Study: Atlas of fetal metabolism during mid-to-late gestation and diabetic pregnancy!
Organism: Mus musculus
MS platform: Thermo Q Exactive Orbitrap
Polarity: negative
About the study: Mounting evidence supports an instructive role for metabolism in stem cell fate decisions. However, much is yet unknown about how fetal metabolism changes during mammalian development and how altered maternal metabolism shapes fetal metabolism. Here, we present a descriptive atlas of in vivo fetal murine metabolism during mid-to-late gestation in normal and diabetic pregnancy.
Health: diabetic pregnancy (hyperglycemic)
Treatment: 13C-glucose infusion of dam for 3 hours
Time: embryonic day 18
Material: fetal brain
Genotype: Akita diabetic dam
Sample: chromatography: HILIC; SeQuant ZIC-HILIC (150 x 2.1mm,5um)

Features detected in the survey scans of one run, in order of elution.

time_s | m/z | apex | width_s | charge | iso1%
484 | 166.0280 | 1.9e5 | 21 | 1 | 14
484 | 135.0387 | 1.6e5 | 12 | - | -
484 | 178.0531 | 8.5e4 | 25 | - | -
484 | 243.9564 | 7.8e4 | 24 | - | -
484 | 397.1283 | 7.4e4 | 25 | - | -
484 | 146.0931 | 7.0e4 | 24 | - | -
484 | 283.0973 | 6.0e4 | 25 | - | -
484 | 357.1532 | 5.4e4 | 15 | - | -
484 | 382.0990 | 5.3e4 | 18 | - | -
484 | 267.0713 | 4.6e4 | 28 | - | -
484 | 132.0234 | 3.5e4 | 19 | - | -
484 | 130.0657 | 2.5e4 | 13 | - | -
487 | 334.1243 | 1.7e5 | 18 | - | -
487 | 343.0898 | 8.4e4 | 21 | - | -
487 | 343.0749 | 6.3e4 | 13 | - | -
487 | 687.2236 | 4.8e4 | 15 | - | -
487 | 182.9292 | 4.6e4 | 46 | - | -
487 | 572.1602 | 4.3e4 | 15 | - | -
487 | 148.0430 | 4.1e4 | 34 | - | -
487 | 482.1195 | 3.1e4 | 13 | - | -
487 | 299.0542 | 2.8e4 | 25 | - | -
487 | 133.0166 | 1.8e4 | 35 | - | -
490 | 174.0228 | 1.9e5 | 21 | - | -
490 | 174.0517 | 1.6e5 | 25 | - | -
490 | 532.1530 | 1.6e5 | 13 | - | -
490 | 315.0949 | 1.2e5 | 19 | - | -
490 | 371.0694 | 1.2e5 | 16 | - | -
490 | 71.0123 | 1.1e5 | 22 | - | -
490 | 116.0451 | 5.6e4 | 19 | - | -
490 | 132.0328 | 4.9e4 | 16 | - | -
490 | 301.0643 | 3.6e4 | 16 | - | -
490 | 385.1274 | 3.5e4 | 16 | - | -
490 | 296.0813 | 3.0e4 | 15 | - | -
490 | 166.0497 | 2.2e4 | 25 | - | -
490 | 130.0337 | 2.1e4 | 18 | - | -
490 | 100.0389 | 1.9e4 | 31 | - | -
494 | 182.9360 | 1.5e5 | 108 | - | -
494 | 196.0212 | 1.4e5 | 22 | - | -
494 | 329.0592 | 1.1e5 | 16 | - | -
494 | 115.0215 | 4.3e4 | 22 | - | -
494 | 236.0765 | 3.5e4 | 13 | - | -
494 | 516.1550 | 3.5e4 | 16 | - | -
494 | 304.0773 | 3.0e4 | 16 | - | -
494 | 217.0817 | 2.6e4 | 16 | - | -
494 | 129.9988 | 1.9e4 | 34 | - | -
497 | 662.1458 | 1.3e5 | 13 | 1 | 23
497 | 154.0108 | 7.9e4 | 19 | - | -
497 | 670.1638 | 6.4e4 | 16 | - | -
497 | 132.0445 | 6.0e4 | 22 | - | -
497 | 142.0495 | 3.4e4 | 294 | - | -
497 | 318.0585 | 3.3e4 | 13 | - | -
497 | 475.0952 | 3.3e4 | 13 | - | -
500 | 349.0634 | 1.6e5 | 19 | - | -
500 | 273.0373 | 1.6e5 | 35 | - | -
500 | 549.0984 | 1.2e5 | 16 | - | -
500 | 620.1356 | 1.1e5 | 16 | - | -
500 | 558.0621 | 1.0e5 | 19 | - | -
500 | 659.1116 | 9.8e4 | 12 | - | -
500 | 341.1077 | 8.9e4 | 32 | - | -
500 | 162.0216 | 7.3e4 | 19 | - | -
500 | 307.0532 | 6.3e4 | 12 | - | -
500 | 206.0116 | 5.9e4 | 16 | - | -
500 | 354.0711 | 5.4e4 | 19 | - | -
500 | 162.0393 | 5.0e4 | 37 | - | -
500 | 171.0647 | 4.3e4 | 19 | - | -
500 | 132.0683 | 3.9e4 | 25 | - | -
500 | 191.0090 | 3.9e4 | 19 | - | -
500 | 184.9507 | 3.6e4 | 25 | - | -
500 | 308.0979 | 3.5e4 | 16 | - | -
500 | 170.9798 | 2.9e4 | 19 | - | -
500 | 290.0331 | 2.7e4 | 13 | - | -
500 | 416.0247 | 2.1e4 | 19 | - | -
500 | 112.0106 | 1.7e4 | 25 | - | -
503 | 343.0188 | 1.7e5 | 16 | 1 | 27
503 | 182.9547 | 1.1e5 | 93 | - | -
503 | 192.9869 | 7.8e4 | 16 | - | -
503 | 248.9828 | 7.5e4 | 16 | - | -
503 | 191.0465 | 5.3e4 | 38 | - | -
503 | 191.0881 | 4.8e4 | 19 | - | -
503 | 190.9890 | 4.6e4 | 41 | - | -
503 | 571.0803 | 4.4e4 | 16 | - | -
503 | 509.0793 | 3.6e4 | 16 | - | -
503 | 194.0111 | 3.3e4 | 13 | - | -
503 | 129.0334 | 2.2e4 | 32 | - | -
503 | 94.9893 | 2.1e4 | 65 | - | -
503 | 95.0035 | 2.0e4 | 47 | - | -
503 | 274.1036 | 2.0e4 | 16 | - | -
506 | 366.0423 | 1.9e5 | 19 | - | -
506 | 429.0563 | 1.6e5 | 19 | - | -
506 | 914.1273 | 7.7e4 | 16 | - | -
506 | 498.0747 | 7.1e4 | 16 | - | -
506 | 224.0223 | 6.4e4 | 19 | - | -
506 | 184.9666 | 6.1e4 | 35 | - | -
506 | 427.0525 | 4.7e4 | 19 | - | -
506 | 409.0417 | 4.6e4 | 22 | - | -
506 | 620.0158 | 4.1e4 | 13 | - | -
506 | 149.0326 | 2.9e4 | 38 | - | -
506 | 134.9596 | 2.3e4 | 47 | - | -
506 | 152.9791 | 2.3e4 | 19 | - | -
506 | 114.9566 | 2.2e4 | 56 | - | -
506 | 218.0296 | 1.9e4 | 16 | - | -
509 | 495.0406 | 1.5e5 | 16 | - | -
509 | 598.0338 | 1.1e5 | 13 | - | -
509 | 150.9929 | 7.8e4 | 19 | - | -
509 | 390.9802 | 6.5e4 | 28 | - | -
509 | 144.0049 | 5.6e4 | 22 | - | -
509 | 260.0224 | 4.2e4 | 22 | - | -
509 | 362.0308 | 4.0e4 | 13 | - | -
509 | 302.9956 | 4.0e4 | 19 | - | -
509 | 184.8930 | 3.9e4 | 138 | - | -
509 | 337.0403 | 3.4e4 | 28 | - | -
509 | 355.0508 | 3.1e4 | 22 | - | -
509 | 372.9697 | 3.1e4 | 25 | - | -
509 | 166.0132 | 2.8e4 | 22 | - | -
509 | 317.1095 | 2.5e4 | 13 | - | -
509 | 399.0401 | 2.3e4 | 13 | - | -
509 | 208.9953 | 2.0e4 | 19 | - | -
509 | 128.9789 | 2.0e4 | 31 | - | -
509 | 157.0602 | 1.3e4 | 25 | - | -
512 | 533.0640 | 2.1e5 | 16 | 1 | 22
512 | 298.0228 | 2.0e5 | 44 | - | -
512 | 628.0545 | 1.5e5 | 19 | 1 | 24
512 | 503.9978 | 1.5e5 | 19 | - | -
512 | 612.0920 | 1.5e5 | 19 | - | -
512 | 750.0556 | 1.3e5 | 13 | 1 | 29
512 | 182.8972 | 1.2e5 | 70 | - | -
512 | 210.0273 | 1.0e5 | 19 | - | -
512 | 290.9668 | 9.8e4 | 22 | - | -
512 | 875.0303 | 8.5e4 | 13 | - | -
512 | 313.0031 | 7.9e4 | 32 | - | -
512 | 229.0820 | 7.2e4 | 28 | - | -
512 | 447.9893 | 7.1e4 | 19 | - | -
512 | 425.7864 | 6.2e4 | 13 | - | -
512 | 294.9924 | 5.1e4 | 22 | - | -
512 | 345.0093 | 4.6e4 | 16 | - | -
512 | 158.9236 | 4.3e4 | 19 | - | -
512 | 401.0046 | 4.3e4 | 19 | - | -
512 | 146.9810 | 4.3e4 | 22 | - | -
512 | 319.0422 | 4.1e4 | 16 | - | -
512 | 637.1081 | 4.1e4 | 13 | - | -
512 | 531.0478 | 4.1e4 | 13 | - | -
512 | 190.9479 | 3.9e4 | 31 | - | -
512 | 239.0155 | 3.8e4 | 22 | - | -
512 | 106.5057 | 3.4e4 | 19 | - | -
512 | 463.9668 | 3.1e4 | 13 | - | -
512 | 132.9656 | 1.6e4 | 19 | - | -
512 | 110.0232 | 1.4e4 | 38 | - | -
515 | 316.0332 | 1.6e5 | 22 | - | -
515 | 258.0375 | 1.3e5 | 25 | - | -
515 | 171.0398 | 1.0e5 | 22 | - | -
515 | 425.9244 | 8.1e4 | 16 | - | -
515 | 212.5061 | 8.0e4 | 19 | - | -
515 | 426.0448 | 6.5e4 | 19 | - | -
515 | 115.0489 | 6.3e4 | 38 | - | -
515 | 304.0371 | 4.9e4 | 13 | - | -
515 | 171.9993 | 4.3e4 | 22 | - | -
515 | 377.0114 | 4.1e4 | 13 | - | -
515 | 191.9961 | 4.0e4 | 19 | - | -
515 | 364.0264 | 4.0e4 | 13 | - | -
515 | 426.0592 | 3.1e4 | 16 | - | -
515 | 253.0126 | 3.0e4 | 13 | - | -
515 | 616.1478 | 2.7e4 | 16 | - | -
515 | 129.0015 | 2.5e4 | 38 | - | -
515 | 400.0540 | 2.4e4 | 16 | - | -
515 | 448.1119 | 2.1e4 | 25 | - | -
515 | 198.9531 | 1.9e4 | 19 | - | -
519 | 253.0491 | 2.1e5 | 32 | - | -
519 | 120.0279 | 1.6e5 | 19 | - | -
519 | 73.0280 | 1.5e5 | 25 | - | -
519 | 589.0229 | 1.1e5 | 13 | - | -
519 | 99.0072 | 1.1e5 | 50 | - | -
519 | 243.0265 | 9.3e4 | 19 | - | -
519 | 184.9326 | 5.1e4 | 231 | - | -
519 | 189.0502 | 4.8e4 | 25 | - | -
519 | 172.9567 | 4.5e4 | 80 | - | -
519 | 202.0709 | 4.0e4 | 38 | - | -
519 | 339.0557 | 3.8e4 | 19 | - | -
519 | 382.9944 | 3.6e4 | 25 | - | -
519 | 74.0313 | 3.2e4 | 16 | - | -
519 | 364.9837 | 3.1e4 | 32 | - | -
519 | 161.0076 | 2.4e4 | 32 | - | -
519 | 241.2163 | 1.7e4 | 31 | - | -
522 | 140.0272 | 1.7e5 | 13 | - | -
522 | 708.0584 | 1.7e5 | 16 | - | -
522 | 567.0391 | 1.6e5 | 19 | - | -
522 | 398.1290 | 1.3e5 | 22 | - | -
522 | 464.0460 | 1.2e5 | 16 | - | -
522 | 730.0408 | 6.5e4 | 13 | - | -
522 | 182.9798 | 4.8e4 | 38 | - | -
522 | 323.0764 | 4.8e4 | 22 | - | -
522 | 307.1501 | 4.7e4 | 22 | - | -
522 | 182.9959 | 4.7e4 | 73 | - | -
522 | 871.0577 | 4.3e4 | 13 | - | -
522 | 150.0385 | 4.1e4 | 22 | - | -
522 | 251.0028 | 3.3e4 | 19 | - | -
522 | 147.0233 | 3.3e4 | 13 | - | -
522 | 350.0482 | 2.9e4 | 16 | - | -
522 | 464.0953 | 2.8e4 | 16 | - | -
522 | 201.9850 | 2.6e4 | 16 | - | -
522 | 184.9682 | 2.5e4 | 22 | - | -
522 | 158.1255 | 2.1e4 | 41 | - | -
522 | 135.0461 | 2.0e4 | 22 | - | -
525 | 161.9923 | 2.0e5 | 22 | - | -
525 | 467.0894 | 1.1e5 | 19 | - | -
525 | 849.0774 | 9.7e4 | 13 | - | -
525 | 139.9977 | 8.7e4 | 22 | - | -
525 | 140.0327 | 8.5e4 | 19 | - | -
525 | 180.0032 | 5.6e4 | 19 | - | -
525 | 179.9903 | 4.6e4 | 19 | - | -
525 | 172.0238 | 4.5e4 | 44 | - | -
525 | 318.9767 | 3.5e4 | 13 | - | -
525 | 330.0700 | 2.6e4 | 13 | - | -
525 | 136.9899 | 2.3e4 | 13 | - | -
525 | 292.0666 | 2.2e4 | 38 | - | -
528 | 340.9964 | 2.1e5 | 19 | - | -
528 | 986.1240 | 1.3e5 | 13 | - | -
528 | 141.0074 | 1.1e5 | 22 | - | -
528 | 726.0688 | 1.0e5 | 13 | - | -
528 | 867.0865 | 7.5e4 | 13 | - | -
528 | 223.9930 | 5.9e4 | 22 | - | -
528 | 464.0039 | 5.5e4 | 13 | - | -
528 | 195.9681 | 5.4e4 | 19 | - | -
528 | 539.1475 | 4.7e4 | 13 | - | -
528 | 184.9893 | 4.1e4 | 32 | - | -
528 | 94.9911 | 3.3e4 | 57 | - | -
528 | 118.9971 | 2.2e4 | 22 | - | -
531 | 585.0506 | 1.2e5 | 13 | - | -
531 | 351.0985 | 1.1e5 | 25 | - | -
531 | 140.0032 | 8.8e4 | 22 | - | -
531 | 146.0161 | 8.6e4 | 13 | - | -
531 | 260.0880 | 8.4e4 | 22 | - | -
531 | 140.0215 | 8.2e4 | 16 | - | -
531 | 147.0195 | 6.8e4 | 13 | - | -
531 | 488.0571 | 6.3e4 | 16 | - | -
531 | 140.0014 | 5.4e4 | 16 | - | -
531 | 447.0939 | 4.5e4 | 19 | - | -
531 | 160.0235 | 4.2e4 | 19 | - | -
531 | 295.0803 | 4.1e4 | 16 | - | -
531 | 332.0380 | 2.4e4 | 16 | - | -
534 | 407.1059 | 1.8e5 | 16 | - | -
534 | 362.0781 | 1.6e5 | 13 | - | -
534 | 246.0723 | 1.6e5 | 15 | - | -
534 | 503.1602 | 1.5e5 | 31 | 1 | 24
534 | 661.0442 | 1.5e5 | 13 | - | -
534 | 295.9655 | 1.4e5 | 16 | - | -
534 | 303.0937 | 1.2e5 | 13 | - | -
534 | 167.9959 | 1.2e5 | 19 | - | -
534 | 240.0174 | 9.9e4 | 22 | - | -
534 | 201.0506 | 8.9e4 | 13 | - | -
534 | 190.0345 | 8.9e4 | 19 | - | -
534 | 644.1788 | 7.3e4 | 19 | - | -
534 | 276.0828 | 6.0e4 | 16 | - | -
534 | 140.0238 | 5.3e4 | 16 | - | -
534 | 231.0264 | 5.0e4 | 13 | - | -
534 | 207.0435 | 4.7e4 | 19 | - | -
534 | 274.1400 | 4.2e4 | 15 | - | -
534 | 254.0526 | 4.1e4 | 13 | - | -
534 | 334.0765 | 3.6e4 | 13 | - | -
534 | 184.9538 | 3.2e4 | 38 | - | -
538 | 400.9883 | 2.0e5 | 12 | - | -
538 | 219.9770 | 1.7e5 | 25 | - | -
538 | 342.0559 | 1.5e5 | 15 | - | -
538 | 234.9127 | 1.3e5 | 15 | - | -
538 | 618.0014 | 1.2e5 | 12 | - | -
538 | 140.0170 | 1.2e5 | 19 | - | -
538 | 400.0401 | 1.0e5 | 19 | - | -
538 | 520.0249 | 1.0e5 | 10 | - | -
538 | 336.9989 | 9.6e4 | 22 | - | -
538 | 96.9557 | 8.9e4 | 22 | - | -
538 | 336.0686 | 8.3e4 | 19 | - | -
538 | 232.0209 | 5.2e4 | 15 | - | -
538 | 210.0067 | 5.0e4 | 19 | - | -
538 | 252.0382 | 4.8e4 | 15 | - | -
538 | 139.0056 | 4.1e4 | 34 | - | -
538 | 177.0393 | 4.0e4 | 25 | - | -
538 | 311.1678 | 3.5e4 | 47 | - | -
538 | 208.0453 | 2.9e4 | 47 | - | -
541 | 259.9699 | 2.0e5 | 19 | - | -
541 | 179.0796 | 2.0e5 | 22 | - | -
541 | 404.0520 | 1.9e5 | 22 | - | -
541 | 326.9877 | 1.8e5 | 12 | - | -
541 | 96.9776 | 1.6e5 | 15 | - | -
541 | 394.0661 | 1.5e5 | 22 | - | -
541 | 291.0115 | 1.4e5 | 15 | - | -
541 | 178.9900 | 1.4e5 | 25 | - | -
541 | 362.9953 | 1.3e5 | 22 | - | -
541 | 96.9421 | 1.2e5 | 25 | - | -
541 | 182.9879 | 1.2e5 | 28 | - | -
541 | 476.9830 | 1.2e5 | 15 | - | -
541 | 318.9878 | 1.0e5 | 15 | - | -
541 | 420.0202 | 1.0e5 | 12 | - | -
541 | 445.0160 | 1.0e5 | 12 | - | -
541 | 103.0022 | 9.8e4 | 25 | - | -
541 | 379.0676 | 8.9e4 | 19 | - | -
541 | 498.9658 | 8.8e4 | 12 | - | -
541 | 300.9776 | 8.2e4 | 15 | - | -
541 | 175.9453 | 8.2e4 | 19 | - | -
541 | 320.9798 | 7.5e4 | 12 | - | -
541 | 440.0326 | 7.2e4 | 15 | - | -
541 | 270.9854 | 6.5e4 | 15 | - | -
541 | 601.1369 | 6.3e4 | 15 | - | -
541 | 396.0814 | 6.1e4 | 19 | - | -
541 | 105.0178 | 5.9e4 | 38 | - | -
541 | 96.9624 | 5.8e4 | 15 | - | -
541 | 268.9825 | 5.1e4 | 15 | - | -
544 | 194.9735 | 1.8e5 | 19 | - | -
544 | 433.9411 | 1.6e5 | 15 | - | -
544 | 98.9723 | 1.6e5 | 25 | - | -
544 | 523.9969 | 1.4e5 | 19 | - | -
544 | 416.9648 | 1.2e5 | 25 | - | -
544 | 455.9235 | 1.2e5 | 19 | - | -
544 | 574.9598 | 1.1e5 | 12 | - | -
544 | 256.9093 | 1.1e5 | 19 | - | -
544 | 439.0842 | 1.0e5 | 19 | - | -
544 | 387.1162 | 1.0e5 | 19 | - | -
544 | 431.0349 | 1.0e5 | 25 | - | -
544 | 133.0271 | 9.6e4 | 22 | - | -
544 | 672.9361 | 9.1e4 | 12 | - | -
544 | 163.0235 | 9.0e4 | 41 | - | -
544 | 176.9092 | 8.5e4 | 12 | - | -
544 | 194.9335 | 8.3e4 | 15 | - | -
544 | 137.0246 | 8.2e4 | 25 | - | -
544 | 125.0229 | 7.1e4 | 22 | - | -
544 | 235.0127 | 7.1e4 | 22 | - | -
544 | 377.9207 | 6.3e4 | 15 | - | -
544 | 176.9426 | 6.3e4 | 16 | - | -
544 | 318.8596 | 6.1e4 | 16 | - | -
544 | 239.0761 | 5.8e4 | 15 | - | -
544 | 382.9944 | 5.2e4 | 16 | - | -
544 | 256.9167 | 5.2e4 | 25 | - | -
544 | 176.9592 | 5.1e4 | 16 | - | -
544 | 219.0351 | 4.9e4 | 22 | - | -
544 | 298.8600 | 4.3e4 | 12 | - | -
544 | 206.0658 | 3.9e4 | 22 | - | -
544 | 421.0042 | 3.8e4 | 12 | - | -
544 | 379.9283 | 3.7e4 | 19 | - | -
544 | 159.0285 | 3.4e4 | 19 | - | -
544 | 78.9499 | 3.1e4 | 22 | - | -
547 | 294.9267 | 2.1e5 | 16 | - | -
547 | 158.9239 | 2.0e5 | 19 | - | -
547 | 314.8792 | 1.9e5 | 28 | - | -
547 | 96.9433 | 1.8e5 | 9 | - | -
547 | 96.9787 | 1.8e5 | 19 | - | -
547 | 272.9232 | 1.7e5 | 19 | - | -
547 | 398.9542 | 1.4e5 | 19 | - | -
547 | 96.9647 | 1.4e5 | 19 | - | -
547 | 135.9436 | 1.4e5 | 22 | - | -
547 | 255.9119 | 1.3e5 | 19 | - | -
547 | 122.9054 | 1.2e5 | 22 | - | -
547 | 178.9389 | 1.2e5 | 16 | - | -
547 | 308.0566 | 1.1e5 | 45 | - | -
547 | 531.9175 | 1.1e5 | 16 | - | -
547 | 201.0368 | 9.9e4 | 28 | - | -
547 | 336.8696 | 9.2e4 | 16 | - | -
547 | 280.0125 | 8.7e4 | 22 | - | -
547 | 496.9305 | 7.5e4 | 22 | - | -
547 | 261.0372 | 7.3e4 | 19 | - | -
547 | 179.0871 | 6.8e4 | 15 | - | -
547 | 96.9804 | 6.7e4 | 35 | - | -
547 | 133.0057 | 6.6e4 | 22 | - | -
547 | 137.9390 | 5.6e4 | 19 | - | -
547 | 141.0177 | 5.4e4 | 25 | - | -
547 | 225.0607 | 5.4e4 | 22 | - | -
547 | 553.9002 | 4.9e4 | 22 | - | -
547 | 156.9348 | 2.9e4 | 25 | - | -
550 | 96.9586 | 1.9e5 | 25 | - | -
550 | 195.0171 | 1.8e5 | 22 | - | -
550 | 560.1384 | 1.7e5 | 19 | - | -
550 | 179.0637 | 1.6e5 | 19 | - | -
550 | 414.8445 | 1.5e5 | 16 | - | -
550 | 432.8548 | 1.3e5 | 22 | - | -
550 | 263.0353 | 1.3e5 | 28 | - | -
550 | 396.9904 | 1.3e5 | 28 | - | -
550 | 194.9528 | 1.3e5 | 22 | - | -
550 | 96.9716 | 1.2e5 | 22 | - | -
550 | 519.0501 | 1.1e5 | 22 | - | -
550 | 132.9915 | 1.0e5 | 16 | - | -
550 | 179.0308 | 9.7e4 | 22 | - | -
550 | 543.0280 | 9.4e4 | 19 | - | -
550 | 133.0195 | 8.7e4 | 25 | - | -
550 | 203.0660 | 7.7e4 | 19 | - | -
550 | 225.9838 | 7.5e4 | 19 | - | -
550 | 394.8448 | 7.2e4 | 25 | - | -
550 | 194.9071 | 6.4e4 | 13 | - | -
550 | 179.0214 | 5.5e4 | 16 | - | -
550 | 434.8628 | 5.0e4 | 22 | - | -
550 | 182.9286 | 5.0e4 | 49 | - | -
550 | 610.7978 | 4.1e4 | 16 | - | -
550 | 504.0097 | 3.9e4 | 19 | - | -
550 | 259.0358 | 3.5e4 | 19 | - | -
550 | 325.1833 | 3.1e4 | 47 | - | -
550 | 378.8853 | 2.8e4 | 16 | - | -
553 | 512.8206 | 1.9e5 | 19 | - | -
553 | 71.0123 | 1.6e5 | 19 | - | -
553 | 238.9760 | 1.6e5 | 16 | - | -
553 | 275.0210 | 1.3e5 | 13 | - | -
553 | 183.0298 | 1.1e5 | 45 | - | -
553 | 316.9531 | 1.1e5 | 19 | 1 | 28
553 | 266.9670 | 9.9e4 | 16 | - | -
553 | 231.9935 | 8.8e4 | 22 | - | -
